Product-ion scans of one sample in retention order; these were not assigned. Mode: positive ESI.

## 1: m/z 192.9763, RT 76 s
77.037 9
87.924 6
96.041 5
101.940 7
102.946 6
103.053 8
107.047 40
123.958 7
126.959 5
135.042 100
136.046 9
136.936 7
147.968 7
148.959 5
153.014 7
154.953 5
163.941 6
164.984 15
168.923 7
169.102 4
170.977 10
175.914 6

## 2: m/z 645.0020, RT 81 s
196.938 33
271.075 41
336.920 45
466.882 37
486.872 28
495.800 34
510.805 44
512.845 21
513.805 64
540.006 37
540.943 25
554.826 29
562.011 29
582.010 30
602.019 28
603.019 100
619.275 38
622.032 68

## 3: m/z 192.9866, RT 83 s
78.994 5
79.051 11
84.957 10
90.976 9
98.057 9
98.952 8
102.937 9
107.050 21
123.058 15
130.923 12
133.955 6
135.044 100
137.065 10
139.107 10
146.935 7
148.990 7
152.949 6
162.989 9
164.989 7
166.106 8
169.095 9
190.962 9

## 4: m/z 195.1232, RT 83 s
82.941 7
94.026 6
98.060 16
107.049 40
108.048 11
114.954 10
116.929 6
118.943 9
135.043 100
136.115 9
137.048 6
140.087 9
141.139 6
142.143 4
146.943 6
150.013 5
157.019 6
160.909 5
164.981 8
170.922 6
170.965 7
172.993 7

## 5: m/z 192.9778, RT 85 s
83.082 10
84.958 7
86.990 10
98.059 5
107.050 31
107.067 12
114.953 8
120.989 9
135.042 100
135.940 6
136.043 6
136.952 7
137.150 4
150.957 8
163.938 8
164.985 18
173.025 6
179.907 8

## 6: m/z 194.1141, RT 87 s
79.053 8
82.932 6
84.950 8
87.958 6
96.936 6
98.059 26
105.033 6
107.048 45
108.050 7
109.958 6
110.061 7
116.966 6
120.986 11
124.010 6
124.113 6
128.939 6
133.029 7
135.043 100
136.045 18
148.091 6
149.012 6
154.073 6
157.017 7
164.946 8
164.984 6
167.015 9
174.988 8
186.936 7

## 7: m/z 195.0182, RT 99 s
82.932 6
85.067 4
85.942 4
98.060 10
98.952 6
98.976 6
102.944 7
107.049 10
108.997 4
110.064 5
113.061 4
116.958 5
117.968 6
122.972 6
132.957 7
134.970 5
135.044 100
137.037 6
140.950 4
142.007 5
149.104 6
149.923 4
154.072 5
164.970 5
167.922 5
170.022 4
172.945 7
176.068 4

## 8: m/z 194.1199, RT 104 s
80.935 4
81.944 5
83.024 6
90.947 6
95.049 9
98.973 5
100.937 9
101.938 4
104.006 5
105.068 6
107.049 60
108.050 7
109.991 4
115.004 5
118.927 4
118.949 7
126.947 4
132.958 5
134.946 7
135.044 100
136.047 9
150.938 5
154.073 6
164.986 13
168.923 8
172.017 6
178.914 7
194.118 25

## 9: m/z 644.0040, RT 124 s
330.992 6
378.880 3
403.894 4
413.342 5
416.874 4
423.435 5
424.971 3
445.786 5
446.867 4
462.849 5
471.198 4
473.949 4
479.364 5
483.947 4
490.769 3
492.295 5
512.678 4
515.457 4
522.863 4
525.860 5
534.839 4
547.395 4
551.960 3
580.894 6
582.042 5
602.022 22
622.032 11
644.010 100

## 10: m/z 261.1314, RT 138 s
110.068 8
116.959 7
119.084 6
120.080 6
128.997 6
129.069 15
130.999 16
133.999 9
136.074 6
136.950 9
142.999 7
146.907 8
149.013 8
154.976 7
159.078 6
186.875 7
190.882 5
197.892 7
200.994 8
239.797 6
243.095 7
245.922 7
261.132 100

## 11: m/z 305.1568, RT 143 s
83.063 4
84.082 5
84.960 5
90.975 5
98.984 3
117.000 5
128.895 11
132.959 5
177.860 8
201.914 4
207.046 4
214.879 5
214.957 5
226.937 6
237.002 4
262.934 5
264.886 3
269.087 6
270.953 5
278.217 4
280.947 5
282.896 7
305.158 100

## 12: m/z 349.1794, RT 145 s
84.043 69
96.076 53
110.068 55
127.013 65
154.945 65
161.051 79
167.036 71
169.028 100
172.043 77
172.943 52
177.889 55
179.075 52
195.102 85
195.982 69
196.893 61
204.848 58
204.971 58
205.009 55
234.897 74
237.034 52
243.941 74
250.952 82
252.977 53
267.927 58
287.025 74
293.818 66
302.370 74
322.989 81

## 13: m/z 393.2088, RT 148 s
85.026 7
116.998 6
133.102 6
149.013 8
164.982 7
173.059 9
190.884 6
196.864 6
206.971 9
208.948 8
209.969 6
211.097 7
211.152 7
219.053 12
221.071 8
247.863 6
267.072 6
269.934 7
306.214 10
311.163 6
336.957 7
352.986 8
357.026 9
370.964 7
373.964 8
378.139 10
379.138 7
393.210 100

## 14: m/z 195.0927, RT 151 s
84.960 6
98.060 13
107.051 38
108.054 6
113.964 3
116.961 4
119.960 4
122.017 4
127.085 4
128.914 5
131.920 7
135.044 100
136.045 10
152.973 6
174.982 6
175.981 5

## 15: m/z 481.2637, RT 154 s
131.974 9
134.920 8
136.919 7
150.899 8
164.984 10
178.890 9
178.930 7
178.955 9
214.973 8
230.850 8
233.007 9
237.040 14
237.111 7
254.823 8
254.921 8
289.027 8
289.968 8
312.915 7
362.023 10
363.432 11
368.905 11
369.884 7
372.804 7
383.018 10
383.830 8
415.260 7
419.178 7
481.264 100

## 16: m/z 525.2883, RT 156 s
139.073 8
164.109 8
167.046 8
175.042 9
187.994 9
188.024 8
205.118 8
212.034 10
250.121 9
263.004 9
268.941 11
270.972 10
278.957 9
299.010 10
319.023 10
345.075 9
345.424 12
349.910 12
353.664 8
354.059 8
355.960 10
356.899 8
360.906 10
363.751 13
370.083 9
394.948 8
432.894 8
525.291 100

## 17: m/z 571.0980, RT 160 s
226.026 4
279.090 6
293.014 16
301.073 100
302.076 19
303.070 6

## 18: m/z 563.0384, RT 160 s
92.048 4
108.046 7
124.084 8
156.010 16
157.013 3
186.033 5
204.043 15
271.026 4
272.036 5
279.091 34
293.013 100
294.016 7
295.011 6
308.978 9
310.979 5
311.029 4
323.053 4
345.000 20
363.010 16
396.048 4

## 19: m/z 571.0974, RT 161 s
279.092 8
293.014 16
301.073 100
302.076 18
303.073 6
326.991 3

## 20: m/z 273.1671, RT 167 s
92.047 26
93.051 9
108.043 100
110.059 6
116.027 20
124.954 10
132.942 10
134.942 9
138.130 7
156.011 85
158.012 27
160.921 10
165.922 10
178.976 8
179.967 8
180.964 8
186.219 8
193.012 12
195.046 12
197.015 9
198.951 12
204.930 9
205.018 11
217.965 11
228.923 11
236.009 10
248.129 10
271.317 13

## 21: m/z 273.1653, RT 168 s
92.048 58
93.052 8
98.975 9
108.043 100
116.026 29
137.094 8
139.005 12
143.017 14
156.011 67
156.887 18
156.960 9
157.016 15
158.932 12
159.006 10
178.905 9
181.918 10
188.918 8
189.919 12
202.899 9
217.053 12
225.967 13
227.087 8
227.828 9
234.946 9
243.021 9
248.902 9
271.148 8
273.168 53

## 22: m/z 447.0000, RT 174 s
92.050 9
108.043 8
109.046 9
110.070 9
132.012 13
156.012 24
170.023 7
221.992 8
285.020 35
313.065 10
322.002 11
322.971 26
324.965 18
340.986 23
341.980 8
344.242 11
353.395 9
358.985 48
359.242 8
361.994 8
372.015 7
376.963 9
376.999 100
379.006 21
406.989 7
411.065 8
417.034 9
431.031 8

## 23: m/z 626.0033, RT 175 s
125.991 3
455.994 3
476.996 3
477.990 4
479.001 4
540.006 7
541.012 10
622.030 24
623.030 100
624.035 18

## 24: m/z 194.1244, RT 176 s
77.037 7
79.050 5
84.935 7
92.898 6
98.056 10
107.049 87
108.056 7
109.958 9
110.941 8
113.936 6
120.079 7
120.952 4
125.022 9
132.901 5
135.043 100
135.065 11
135.093 5
136.054 11
138.051 5
143.027 4
147.056 8
153.097 5
153.971 6
154.072 10
168.928 5
169.076 5
180.102 8
187.969 16

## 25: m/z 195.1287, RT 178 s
96.026 11
98.059 12
100.953 5
102.943 9
107.048 61
108.051 6
108.903 5
111.080 7
113.938 7
131.005 7
132.081 7
135.045 100
136.055 8
136.921 5
146.017 7
148.000 5
154.955 6
156.967 3
164.982 6
170.924 9
172.953 7
176.070 6
178.040 6
185.049 4

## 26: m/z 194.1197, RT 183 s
79.051 9
84.957 4
89.042 5
90.904 5
95.057 5
98.062 6
104.938 6
107.048 74
108.053 12
116.000 4
129.018 4
133.064 6
135.044 100
136.049 10
136.086 4
139.943 3
141.971 4
143.037 4
143.104 3
146.978 5
148.055 5
149.091 5
152.951 4
168.927 5
181.061 4
194.117 7

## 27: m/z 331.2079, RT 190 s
98.975 9
131.001 17
171.985 7
174.902 10
186.925 9
190.914 9
202.889 6
211.994 10
213.034 8
214.914 11
218.955 10
221.956 17
225.037 8
226.862 6
228.930 10
239.849 7
242.945 9
245.064 12
250.950 8
253.264 16
258.965 15
274.976 9
311.072 7
314.900 7
329.084 8
331.210 100

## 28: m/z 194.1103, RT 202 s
84.960 9
91.055 10
95.039 8
100.968 10
107.049 80
116.000 8
122.017 5
123.016 10
123.965 9
127.100 12
131.002 7
135.045 100
136.044 22
152.982 8
154.071 10
154.990 10
161.939 9
162.927 11
170.964 8
173.010 8
174.971 8
176.072 5
178.950 9
179.003 8
184.152 7
192.136 7

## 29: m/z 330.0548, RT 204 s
127.055 33
156.014 80
156.075 25
174.040 44
174.905 21
194.928 24
199.964 40
200.849 40
215.020 20
224.936 44
232.097 23
245.102 32
250.939 44
272.997 28
280.937 26
283.880 40
284.054 39
285.052 34
287.075 29
287.095 31
311.076 100
312.095 33

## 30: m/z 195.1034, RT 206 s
79.047 8
79.104 12
83.049 11
100.986 6
107.049 58
134.084 14
135.045 100
136.047 31
146.045 9
151.934 12
158.928 8
169.128 8
174.974 7
176.980 8
178.111 5

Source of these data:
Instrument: maXis
Sample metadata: method: polar C18 reverse phase, positive ESI, maXis Q-ToF; run type: pooled QC
Data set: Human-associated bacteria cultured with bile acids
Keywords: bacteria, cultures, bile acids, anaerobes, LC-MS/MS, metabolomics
